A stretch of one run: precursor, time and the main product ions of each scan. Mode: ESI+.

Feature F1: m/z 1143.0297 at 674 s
strong (>30%): 1143.0265 869.7582
medium (5-30%): 857.7518 855.7448 843.7461 831.7399 613.5170 603.5330 601.5181 589.5201 587.5041 577.5195 575.5030
weak (<5%): 841.7279 599.5038 591.5302 573.4866 551.5010

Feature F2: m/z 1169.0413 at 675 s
strong (>30%): 1169.0425 895.7743 869.7598
medium (5-30%): 883.7721 881.7603 871.7727 857.7574 615.5341 613.5189 603.5333 601.5193 599.5041 589.5190 577.5200 575.5042
weak (<5%): 1152.0094 591.5362 587.5040

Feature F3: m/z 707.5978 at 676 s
strong (>30%): 707.5959
medium (5-30%): 427.3540 165.0914
weak (<5%): 705.3295 689.5804 661.6144 595.4904 555.5123 445.3741 441.2988 429.3815 413.3403 399.3183 231.1388 205.1225 203.1082 189.0869 81.0737

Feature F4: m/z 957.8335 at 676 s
strong (>30%): 940.8306 939.8319 939.7659 922.7544 904.7526 660.6033 659.5940 658.5825 657.5801 599.5054
medium (5-30%): 939.6669 885.7067 604.5449 601.5156 600.5023 591.5261 587.5240 577.5333

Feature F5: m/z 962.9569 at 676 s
strong (>30%): 689.6356 688.6328 665.6358 664.6320 663.6216 662.6171 661.6078 605.5421 604.5388 577.5106 576.5071 575.5043
medium (5-30%): 945.8765 691.6506 690.6485 687.6302 660.6016 603.5345

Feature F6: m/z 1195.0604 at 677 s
strong (>30%): 1195.0597 895.7746
medium (5-30%): 1178.0305 897.7930 885.7982 883.7790 615.5357 613.5206 603.5336 601.5190
weak (<5%): 921.7920 893.7581 881.7594 627.5398 617.5512 605.5500 599.5070 577.5233

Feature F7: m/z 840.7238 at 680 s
strong (>30%): 840.7217
weak (<5%): 838.0685 823.6754 823.6367 822.6500 655.5693 612.6161 599.5098 598.4811 584.5754 567.5145 567.4187 566.5336 559.5632 543.4115 264.2673 263.2562 262.2516

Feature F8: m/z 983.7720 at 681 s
strong (>30%): 983.7843 601.5155
medium (5-30%): 969.8743 969.7599 966.8497 965.9138 965.7732 901.7485 713.6422 703.6816 701.6478 686.6211 684.6265 603.5245 600.5147 599.5006 527.4747 425.4051

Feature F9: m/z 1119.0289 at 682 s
strong (>30%): 1119.0265
medium (5-30%): 1101.9980 845.7585 741.6748 589.5205 577.5195 575.5027 565.5200 563.5031 551.5040
weak (<5%): 831.7486 819.7464 817.7266 603.5373 599.5022 591.5355 579.5309 561.4894

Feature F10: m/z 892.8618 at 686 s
strong (>30%): 619.6022 612.6073 601.5223 593.5827 591.5374 577.5194 575.5027 262.2536
medium (5-30%): 857.7572 647.6343 605.5485 604.5389 603.5381 592.5426 579.5370 565.5552 563.5407 264.2690

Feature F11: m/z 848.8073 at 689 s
strong (>30%): 575.5046 551.5043 549.4885
medium (5-30%): 603.5346 577.5178
weak (<5%): 831.7418 550.4904 547.4731 263.2382

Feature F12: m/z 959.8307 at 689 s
strong (>30%): 924.7922 686.6265 662.6276 662.6089 661.6089 660.6055 659.6015 602.5264
medium (5-30%): 908.7776 661.6483 658.5848 630.5556 604.5426 603.5295 601.5167 577.5303 576.4949 575.4810

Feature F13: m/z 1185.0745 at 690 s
strong (>30%): 1185.0745 885.7922 603.5356
medium (5-30%): 1168.0490 911.8082 887.8072 883.7767 605.5511 601.5203 575.5031
weak (<5%): 1181.3051 857.7583 631.5674 629.5515 577.5197

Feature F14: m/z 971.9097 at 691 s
strong (>30%): 971.8991
medium (5-30%): 691.6581 689.6462 674.6553 603.5356
weak (<5%): 968.8504 967.8690 954.8946 953.8995 715.6629 687.6221 673.6504 671.6349 622.6204 600.5130 599.4963 577.5276 575.5037

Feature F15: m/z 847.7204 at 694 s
strong (>30%): 602.5223 601.5191 576.5060 575.5010 574.4910 550.4922 549.4871 548.4763 547.4733
medium (5-30%): 830.7271 573.4871
weak (<5%): 845.0625 829.7101 604.5355 591.4890 552.5051 551.5021 263.2372

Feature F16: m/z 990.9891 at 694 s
strong (>30%): 717.6662 716.6629 693.6664 692.6637 691.6525 690.6475 689.6379 688.6328 605.5421 604.5376 577.5110 576.5071
medium (5-30%): 987.7891 973.9123 715.6601 687.6283 603.5342 575.5033

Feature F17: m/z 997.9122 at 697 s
strong (>30%): 997.9141
medium (5-30%): 979.9023 715.6575 691.6588 689.6350 603.5320 601.5214 575.5048
weak (<5%): 996.3901 988.9099 980.9127 743.6871 717.6728 689.6893 687.6233 647.6487 527.4786 453.4305

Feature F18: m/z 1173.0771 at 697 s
strong (>30%): 1173.0739
medium (5-30%): 899.8043 873.7891 871.7714 769.7067 617.5494 615.5336 605.5486 603.5364 599.4999 577.5192
weak (<5%): 1156.0459 875.8043 619.5648 601.5219 591.5341 589.5192 579.5331

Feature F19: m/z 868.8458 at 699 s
strong (>30%): 868.8478
medium (5-30%): 612.6066 547.4697 262.2536
weak (<5%): 851.7183 850.6182 614.6209 612.4693 601.5165 599.5088 597.4908 586.5944 575.5060 573.4902 571.4700 549.4858 392.3930 264.2711

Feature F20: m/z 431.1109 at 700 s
strong (>30%): 237.0840 195.0370
medium (5-30%): 116.9694
weak (<5%): 431.1134 166.0954 165.0921 134.9798

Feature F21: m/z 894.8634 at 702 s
strong (>30%): 894.8614
medium (5-30%): 877.7269 621.6185 614.6231 612.6057 601.5203 599.5072 597.4891 577.5159 575.5022 264.2694 262.2542
weak (<5%): 876.7140 614.4891 613.6154 603.5363 573.4872 263.2583

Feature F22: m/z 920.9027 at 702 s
strong (>30%): 647.6332 623.5038 621.6194 599.5035
medium (5-30%): 903.8734 903.7468 869.7366 675.6583 649.6573 638.4855 621.5701 619.6061 605.5526 591.5649 577.5172 575.5039 563.5430 337.2742

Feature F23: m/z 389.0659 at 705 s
strong (>30%): 195.0371 116.9693
medium (5-30%): 389.0683 371.0573
weak (<5%): 329.0085 152.9904 134.9798

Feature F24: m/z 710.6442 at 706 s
strong (>30%): 446.3723 445.3707 428.3629 427.3570 165.0914
medium (5-30%): 692.5992 577.5181 447.3737 430.3677 429.3722 411.3103 231.1393 205.1215 203.1070 191.1069 177.0933 166.0951 151.0768

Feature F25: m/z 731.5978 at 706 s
strong (>30%): 731.6021
medium (5-30%): 465.2982 429.3747 427.3581 165.0913
weak (<5%): 713.6088 578.5136 511.4704 511.4506 427.3811 339.2262 317.2482 303.2304 247.1702 245.1545 229.1262 203.1045 184.0757

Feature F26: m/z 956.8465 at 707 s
strong (>30%): 956.8417
medium (5-30%): 528.4760 429.3703 165.0910
weak (<5%): 939.8203 921.7523 675.6538 659.5906 657.5790 655.5508 629.5520 603.5365 601.5391 601.5131 599.5009 577.5225 527.4731 428.3753

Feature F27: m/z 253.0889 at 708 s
strong (>30%): 195.0370 116.9691 59.0646
medium (5-30%): 253.0898 134.9800
weak (<5%): 152.9894 114.9535 88.9386

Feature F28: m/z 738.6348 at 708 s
strong (>30%): 577.5223 549.4844 493.4254 465.3944 465.3554 439.3766 439.3399
medium (5-30%): 720.6735 577.5415 551.5032 521.4786 521.4529 493.4503 493.3870 446.3870 439.4181 428.3557 205.1268

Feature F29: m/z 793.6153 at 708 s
strong (>30%): 793.6091
medium (5-30%): 604.5305 578.5269 576.5052 575.5021 548.4780 520.4452 519.4445 496.4464 495.4400 494.4209 494.3958 493.3901 197.0826
weak (<5%): 729.5608 547.4655 521.4523 520.4013

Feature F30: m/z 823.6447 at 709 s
strong (>30%): 823.6451 550.4909
medium (5-30%): 578.5212 577.5208 552.5098 549.4890 524.4774 523.4726
weak (<5%): 821.1415 821.0429 606.5603 605.5513 576.5075 567.4030 551.5029 522.4638 521.4580 299.1263

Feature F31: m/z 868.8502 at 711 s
strong (>30%): 868.8502
medium (5-30%): 612.6089 262.2535
weak (<5%): 866.0793 851.7149 614.6234 612.4802 599.5051 597.4911 594.5521 586.5936 576.5151 573.4874 571.4745 547.4708 392.3891 275.2017 264.2693

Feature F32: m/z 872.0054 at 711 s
strong (>30%): 854.7316 615.4995 600.5075 574.4927 573.4891
medium (5-30%): 853.7274 615.6268 614.6215 599.5032 598.4935 589.4835 577.5192 576.5083 575.5050 572.4769 277.2174 265.2729 264.2695

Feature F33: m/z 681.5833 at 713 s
strong (>30%): 681.5818
medium (5-30%): 445.3707 427.3569 165.0921
weak (<5%): 679.4437 663.5656 529.4985 425.3446 417.2978 409.3388 237.2232 231.1390 217.1248 205.1237 203.1080 191.1062 177.0927 151.0770

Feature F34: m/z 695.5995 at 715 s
strong (>30%): 695.5967 580.5410
medium (5-30%): 413.3483 205.1239 191.1075
weak (<5%): 693.4355 677.5861 667.5679 471.3508 433.3580 427.3524 385.3185 217.1245 203.1082 189.0906 177.0930 165.0927 151.0768

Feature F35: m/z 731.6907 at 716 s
strong (>30%): 731.6924
medium (5-30%): 165.0918
weak (<5%): 713.5703 565.5001 551.4840 525.4505 511.4503 465.3026 451.3454 445.3692 429.3729 427.3610 315.2326 305.2449 265.2543 205.1241 184.0743 177.0927

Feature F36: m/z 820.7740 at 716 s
strong (>30%): 575.5053 547.4738 523.4732 521.4567
medium (5-30%): 803.7153 603.5343 577.5188 549.4879 519.4423
weak (<5%): 818.1342 602.5264 522.4637 520.4412 263.2366

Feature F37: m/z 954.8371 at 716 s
strong (>30%): 954.8339
medium (5-30%): 526.4609
weak (<5%): 937.8163 936.7430 922.7505 919.8015 907.7726 796.6156 657.5781 655.5641 654.5532 653.5507 605.5443 604.5336 603.5328 600.5077 599.5089 456.3845

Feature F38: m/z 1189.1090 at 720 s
strong (>30%): 1189.1038
medium (5-30%): 1172.0778 915.8380 889.8218 887.8044 605.5494 577.5195
weak (<5%): 943.8740 859.7812 659.5992 635.6027 633.5828 631.5656 607.5658 603.5366 579.5286 551.5047 549.4871

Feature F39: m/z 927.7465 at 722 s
strong (>30%): 927.7365 910.7947 630.5547 628.5372
medium (5-30%): 908.7772 654.5508 629.5518 627.5349 606.5560 605.5483 604.5377 603.5355 602.5248 601.5205 600.5089 599.5017 578.5218 577.5190

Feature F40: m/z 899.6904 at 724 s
strong (>30%): 882.7648 602.5235 601.5190 600.5075 599.5050
weak (<5%): 896.9252 881.7589 864.7515 604.5396 578.5205 575.5049 263.2375

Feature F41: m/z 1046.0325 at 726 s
strong (>30%): 772.7270 746.7114 745.7077 578.5229 577.5200
medium (5-30%): 1028.9703 800.7565 774.7411 771.7236 748.7277 747.7242 744.6954 718.6779 632.5703 604.5389 603.5351 550.4922 549.4893

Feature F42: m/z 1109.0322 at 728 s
strong (>30%): 1109.0210
medium (5-30%): 1091.9952 811.7548 799.7541 797.7358 601.5190 599.5062
weak (<5%): 1097.0203 1080.0001 1062.0006 825.7642 823.7560 813.7717 809.7353 629.5508 603.5346 575.5042 461.4701

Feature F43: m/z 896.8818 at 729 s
strong (>30%): 879.7446 599.5043
medium (5-30%): 896.8799 601.5187 597.4882 575.5042
weak (<5%): 893.9234 861.7333 623.5048 614.6237 337.2747 264.2694 263.2377

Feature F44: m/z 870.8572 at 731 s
strong (>30%): 853.7281 599.5044 573.4884
medium (5-30%): 870.8620 614.6241 597.4865 575.5038 571.4717
weak (<5%): 867.9900 835.7179 614.4859 601.5175 549.4880 264.2693 263.2375

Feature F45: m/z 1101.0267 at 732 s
strong (>30%): 1101.0361
medium (5-30%): 1084.0082 803.7686 802.7657 801.7560 800.7489 799.7464 604.5302 603.5266
weak (<5%): 1097.5522 1066.0040 906.7624 798.7437 605.5353 602.5234 601.5197

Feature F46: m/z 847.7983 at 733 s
strong (>30%): 602.5238 576.5077 575.5031 574.4917 573.4875 550.4914 549.4883 548.4756 547.4731
medium (5-30%): 830.7311 601.5181
weak (<5%): 845.0700 829.7066 812.7230 604.5372 578.5241 552.5093 263.2367

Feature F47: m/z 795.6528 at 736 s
strong (>30%): 578.5236 577.5199 550.4919 522.4612 521.4579 496.4432 495.4404
medium (5-30%): 778.6944 606.5527 552.5090 551.4979 549.4864 524.4778 523.4765 496.3986 494.3857
weak (<5%): 521.3907 494.4272

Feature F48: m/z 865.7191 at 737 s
strong (>30%): 865.7198
medium (5-30%): 592.5392 578.5226 577.5205 566.5234
weak (<5%): 851.7074 623.4951 606.5536 605.5480 591.5309 585.5111 583.5321 566.4922 565.5162 564.5083 563.5026 552.5142 551.5019

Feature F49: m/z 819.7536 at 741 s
strong (>30%): 602.5222 601.5192 574.4895 548.4772 522.4608 521.4564 520.4449 519.4404
medium (5-30%): 802.7023 576.5074 575.5040 573.4893 547.4712 546.4598 545.4582
weak (<5%): 817.1279 784.6858 604.5364

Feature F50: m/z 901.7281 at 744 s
strong (>30%): 604.5378 603.5336 602.5229 601.5194
medium (5-30%): 884.7776 600.5067 599.5017
weak (<5%): 898.9402 866.7683

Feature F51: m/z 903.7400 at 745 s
strong (>30%): 903.7464 604.5381 603.5341
medium (5-30%): 886.7919 606.5526 605.5474 602.5229 601.5183
weak (<5%): 900.9139 630.5541 623.5001 621.4851

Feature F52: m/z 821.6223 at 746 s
strong (>30%): 821.6255 576.5073 548.4749 524.4748
medium (5-30%): 604.5423 575.5043 550.4903 549.4874 547.4722 523.4724 522.4614 521.4560
weak (<5%): 804.7128 603.5302 578.5213 520.4435 519.4376 263.2375

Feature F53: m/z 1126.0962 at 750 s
strong (>30%): 1109.0291 828.7890 826.7732 825.7701 602.5231 601.5198
medium (5-30%): 1122.4783 827.7843 798.7405 630.5533 604.5382 603.5346
weak (<5%): 1091.0181 824.7605 800.7582 797.7388 629.5507

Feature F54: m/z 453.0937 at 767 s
strong (>30%): 259.0657 217.0181
medium (5-30%): 453.0931

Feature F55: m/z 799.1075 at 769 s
strong (>30%): 605.0757 411.0483 217.0189
medium (5-30%): 799.1035 587.0559
weak (<5%): 781.0837 393.0393

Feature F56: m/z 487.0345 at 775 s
strong (>30%): 427.0140
medium (5-30%): 487.0328 445.0267 324.9092 232.9830 146.8744
weak (<5%): 450.9708 250.9981 148.8908

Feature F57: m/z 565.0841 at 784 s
strong (>30%): 371.0556
medium (5-30%): 565.0839 329.0085 310.9977 195.0368
weak (<5%): 353.0453 268.9509 116.9694

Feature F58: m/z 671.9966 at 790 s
strong (>30%): 671.9927 636.0177 618.0049 441.9879
medium (5-30%): 477.9632 339.8832
weak (<5%): 460.0009 195.0360

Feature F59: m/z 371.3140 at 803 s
strong (>30%): 195.0369 116.9692
medium (5-30%): 353.0439 329.0087 310.9984 268.9503
weak (<5%): 371.3178 295.0031 232.9850 184.8559 159.0148 152.9895 134.9794 129.0554 118.9847 114.9536

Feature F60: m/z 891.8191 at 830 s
strong (>30%): 874.7541 856.7476 618.5152 617.5130 604.5402 592.5034 591.4982 578.5219 577.5179 576.5066
medium (5-30%): 603.5394 600.5139 599.5052 594.5118 591.5327 575.5106 574.4896 279.2314

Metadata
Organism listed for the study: Homo sapiens/Rattus norvegicus
Method: QTOF positive mode
Project: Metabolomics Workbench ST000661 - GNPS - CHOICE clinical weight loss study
